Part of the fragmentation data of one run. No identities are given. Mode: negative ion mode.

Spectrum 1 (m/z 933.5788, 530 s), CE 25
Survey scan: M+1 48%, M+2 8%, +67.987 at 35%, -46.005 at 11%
112.984 100
180.972 6

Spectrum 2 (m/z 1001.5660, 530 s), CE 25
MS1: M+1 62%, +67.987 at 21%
112.984 100
180.972 9
248.960 6
521.862 2
252.088 2
506.481 2
197.247 2

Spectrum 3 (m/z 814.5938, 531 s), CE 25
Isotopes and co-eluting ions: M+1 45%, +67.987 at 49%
327.233 100
746.515 51
436.284 25
283.243 24
576.344 11
576.421 10
418.276 7
576.260 7
88.086 7
154.836 6
154.947 6

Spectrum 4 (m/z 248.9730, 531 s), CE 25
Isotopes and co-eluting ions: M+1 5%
248.973 100
249.026 1
248.919 1

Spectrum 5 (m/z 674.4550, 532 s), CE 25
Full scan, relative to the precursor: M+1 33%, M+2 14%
674.456 100
628.450 98
103.919 89
383.176 76
87.923 27
159.933 25
582.441 23
614.436 22
343.182 21
185.949 17
629.461 16
401.188 16
107.950 14
177.957 14
123.945 12
585.463 12
141.959 12
151.941 12
534.426 11
115.943 11
630.464 10
566.411 9
532.406 9
105.935 9
568.428 9
584.454 7
498.386 7
139.153 7

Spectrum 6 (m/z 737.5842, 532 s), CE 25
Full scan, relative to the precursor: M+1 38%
288.293 100
241.217 33
737.583 16
466.294 4
168.042 2

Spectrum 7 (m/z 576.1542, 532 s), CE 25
530.535 100
266.248 13
230.239 12
500.523 12
529.530 11
562.578 8
270.281 6

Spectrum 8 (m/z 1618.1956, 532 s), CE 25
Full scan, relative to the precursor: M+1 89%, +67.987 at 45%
112.984 100
97.477 16
288.292 11
737.581 6
1590.433 4
181.100 3
352.715 3
869.400 3
225.808 3
111.147 3
274.050 3

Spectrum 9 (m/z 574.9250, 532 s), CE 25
528.527 100
529.533 78
266.249 30
240.233 10
282.244 7
241.217 7
269.276 7
223.207 7
243.260 6
498.514 6
499.525 5
270.281 4
529.452 4
480.506 3
244.267 3
497.509 3
496.504 3
520.013 2

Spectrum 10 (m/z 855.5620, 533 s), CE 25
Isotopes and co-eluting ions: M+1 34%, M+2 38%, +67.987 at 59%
102.956 100
281.249 8
305.249 7
576.348 5
306.250 4
644.865 3
222.842 3

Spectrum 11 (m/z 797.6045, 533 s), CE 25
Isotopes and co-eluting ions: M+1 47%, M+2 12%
288.293 100
737.583 40
241.217 33
466.294 5
81.955 3
168.042 2

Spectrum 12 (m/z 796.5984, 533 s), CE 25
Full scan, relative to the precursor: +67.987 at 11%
287.286 100
241.217 35
736.576 34
466.294 4
168.042 3

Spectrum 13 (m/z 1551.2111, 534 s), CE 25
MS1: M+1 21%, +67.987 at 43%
288.293 100
737.583 57
738.587 52
241.217 40
289.296 30
242.220 9
97.475 6
97.482 5
82.067 4
466.295 3
81.955 3
633.273 3
605.395 3
1278.760 3
85.251 3
143.927 3
168.044 3
262.817 3
1487.173 3
312.875 3
550.628 3
132.069 3
208.608 3
87.100 3

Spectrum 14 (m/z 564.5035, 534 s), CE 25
97.477 100
456.006 51
208.562 49
82.594 45
197.659 45
108.197 40

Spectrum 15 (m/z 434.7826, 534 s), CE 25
297.765 100
405.391 90
240.304 87
191.097 87
398.320 83
128.929 80

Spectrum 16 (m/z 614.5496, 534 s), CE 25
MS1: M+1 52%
84.008 100
555.718 17
506.484 14
99.991 14
80.908 13

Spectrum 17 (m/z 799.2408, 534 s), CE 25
288.293 100
289.296 84
241.217 40
739.590 31
738.586 27
242.220 26
290.299 16
467.298 5
168.042 5
243.223 4
466.294 4
468.301 2

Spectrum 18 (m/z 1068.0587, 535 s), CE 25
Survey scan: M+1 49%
1068.059 100
555.528 14
341.098 2
1050.049 2
554.537 2
149.924 2
353.188 2
254.036 2

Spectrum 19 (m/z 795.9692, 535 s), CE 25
287.286 100
286.280 98
241.218 61
735.569 43
736.577 42
704.221 16
220.024 13
601.403 13
350.091 12

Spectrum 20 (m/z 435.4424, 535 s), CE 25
97.478 100
354.461 21
276.171 19
199.226 16
150.590 16

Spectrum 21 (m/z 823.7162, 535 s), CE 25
236.105 100
293.176 73
221.154 54
809.381 10
312.793 10
137.940 10
242.723 8
94.933 8
146.819 8
89.088 7

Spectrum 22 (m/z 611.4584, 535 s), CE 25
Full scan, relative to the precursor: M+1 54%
80.915 100
598.968 17
157.956 14
334.213 12
238.256 12
94.047 11

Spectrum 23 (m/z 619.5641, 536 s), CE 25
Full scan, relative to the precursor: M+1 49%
89.023 100
572.665 10
505.389 10
176.102 9
511.010 9
222.077 9

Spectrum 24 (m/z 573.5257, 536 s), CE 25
194.631 100
174.566 99
243.334 98

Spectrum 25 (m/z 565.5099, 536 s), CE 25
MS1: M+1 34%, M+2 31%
97.480 100
451.019 27
231.627 26
230.882 25
298.161 24
93.268 22
110.839 20

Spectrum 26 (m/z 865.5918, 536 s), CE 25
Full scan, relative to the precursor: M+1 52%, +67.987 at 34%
112.984 100
288.292 2

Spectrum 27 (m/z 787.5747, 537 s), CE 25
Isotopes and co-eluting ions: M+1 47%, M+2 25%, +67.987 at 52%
288.293 100
737.583 42
241.217 29
466.293 3
700.489 3
81.955 3
287.287 2
152.995 2
433.764 2

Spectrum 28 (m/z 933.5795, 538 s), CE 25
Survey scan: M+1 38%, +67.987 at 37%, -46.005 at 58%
112.984 100
180.973 5

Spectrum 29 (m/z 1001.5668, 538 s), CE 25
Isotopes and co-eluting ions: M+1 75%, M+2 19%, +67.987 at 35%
112.984 100
180.972 6
248.960 6
434.841 2

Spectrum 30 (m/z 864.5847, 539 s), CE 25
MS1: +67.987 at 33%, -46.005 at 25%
112.984 100
576.301 14
576.377 8
476.874 6

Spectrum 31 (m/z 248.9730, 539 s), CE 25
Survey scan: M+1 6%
248.973 100
112.984 1

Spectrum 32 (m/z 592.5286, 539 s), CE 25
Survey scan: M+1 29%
97.478 100
218.218 65
290.505 59
259.729 58
161.927 58
295.575 57
174.297 53
170.281 52

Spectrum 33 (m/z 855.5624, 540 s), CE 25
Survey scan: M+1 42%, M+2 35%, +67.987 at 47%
102.955 100
305.249 41
306.252 30
281.248 29
795.577 25
282.252 19
356.337 5
448.268 5
355.708 4
236.844 4
90.073 4

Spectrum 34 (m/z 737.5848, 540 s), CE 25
288.293 100
241.217 40
737.583 18
227.201 12
677.534 8
228.205 6
466.294 5
168.042 5

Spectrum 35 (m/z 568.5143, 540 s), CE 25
97.474 100
97.482 89
234.997 28
83.576 26
76.769 26
267.846 25
95.242 25
77.715 24
114.366 24
100.026 23

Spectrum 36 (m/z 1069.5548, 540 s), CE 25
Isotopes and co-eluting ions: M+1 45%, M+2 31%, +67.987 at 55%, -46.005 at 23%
112.984 100
248.960 24
180.972 18
576.308 11
943.604 4
651.213 4
358.407 4
109.006 4

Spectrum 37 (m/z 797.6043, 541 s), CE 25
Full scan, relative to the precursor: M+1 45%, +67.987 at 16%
288.293 100
737.583 36
241.217 33
466.294 5
81.955 3
168.042 2

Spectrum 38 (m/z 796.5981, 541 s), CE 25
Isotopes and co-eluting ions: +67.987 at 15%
287.286 100
736.577 40
241.217 31
466.295 6
168.042 2

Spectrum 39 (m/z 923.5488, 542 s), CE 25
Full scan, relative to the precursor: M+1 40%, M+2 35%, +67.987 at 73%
102.955 100
112.984 44
825.184 8
632.487 7
618.344 7
95.930 6
88.001 6

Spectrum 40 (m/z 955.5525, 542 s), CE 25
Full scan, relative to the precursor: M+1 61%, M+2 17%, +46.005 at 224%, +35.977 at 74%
887.563 100
305.249 31
283.265 24
241.011 17
419.257 14
652.929 13
532.451 11

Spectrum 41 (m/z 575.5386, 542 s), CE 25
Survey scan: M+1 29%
529.533 100
266.249 17
254.286 17
316.017 16
345.285 16

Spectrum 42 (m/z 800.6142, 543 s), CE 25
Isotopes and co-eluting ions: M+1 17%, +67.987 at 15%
289.296 100
740.594 73
288.292 69
290.300 57
242.221 25
291.301 19
241.218 19
623.582 15
765.036 13
196.766 13
626.365 12

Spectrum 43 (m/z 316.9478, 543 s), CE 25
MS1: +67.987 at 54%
112.984 100
97.479 8
104.835 5
110.402 5
283.855 5
128.600 4
116.042 4

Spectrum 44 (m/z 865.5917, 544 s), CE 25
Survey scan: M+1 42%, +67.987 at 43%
112.984 100

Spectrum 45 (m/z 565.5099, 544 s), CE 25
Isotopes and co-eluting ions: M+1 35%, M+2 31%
97.475 100
97.482 40
436.901 34
133.931 26
86.577 25
207.986 25
126.783 23

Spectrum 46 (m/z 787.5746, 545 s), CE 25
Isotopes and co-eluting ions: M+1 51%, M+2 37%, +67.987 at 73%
288.293 100
241.217 39
737.582 33
466.297 8
279.234 8
281.249 7
727.549 7
137.067 5
585.930 5
362.107 5
496.112 5

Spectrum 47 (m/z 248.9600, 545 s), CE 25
112.984 100

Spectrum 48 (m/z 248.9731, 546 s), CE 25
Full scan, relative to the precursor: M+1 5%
248.973 100
112.984 1

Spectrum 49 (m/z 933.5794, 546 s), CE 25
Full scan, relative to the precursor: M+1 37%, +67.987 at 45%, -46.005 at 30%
112.984 100
180.973 5
865.582 4
354.773 2
230.206 2
322.940 2

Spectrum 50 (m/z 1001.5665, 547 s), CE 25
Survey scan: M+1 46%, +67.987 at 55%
112.984 100
180.971 9
248.960 4
942.356 4
261.172 4
214.848 3

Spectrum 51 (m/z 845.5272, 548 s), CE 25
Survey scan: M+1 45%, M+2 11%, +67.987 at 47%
288.293 100
709.550 70
241.217 36
112.984 15
777.536 12
438.263 5
457.658 5
541.878 4
229.909 4
512.601 4
453.474 4
268.320 4
174.970 4

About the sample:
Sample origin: Homo sapiens
Instrument: Thermo Q Exactive Orbitrap
Run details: blank or medium control
Extract: methanol-chloroform lipid extraction
Medium: DMEM with 10% fetal bovine serum
Method: negative ion mode
Material: renal cancer cells
Genotype: control shRNA (shNC)
Strain: RCC4
Dataset: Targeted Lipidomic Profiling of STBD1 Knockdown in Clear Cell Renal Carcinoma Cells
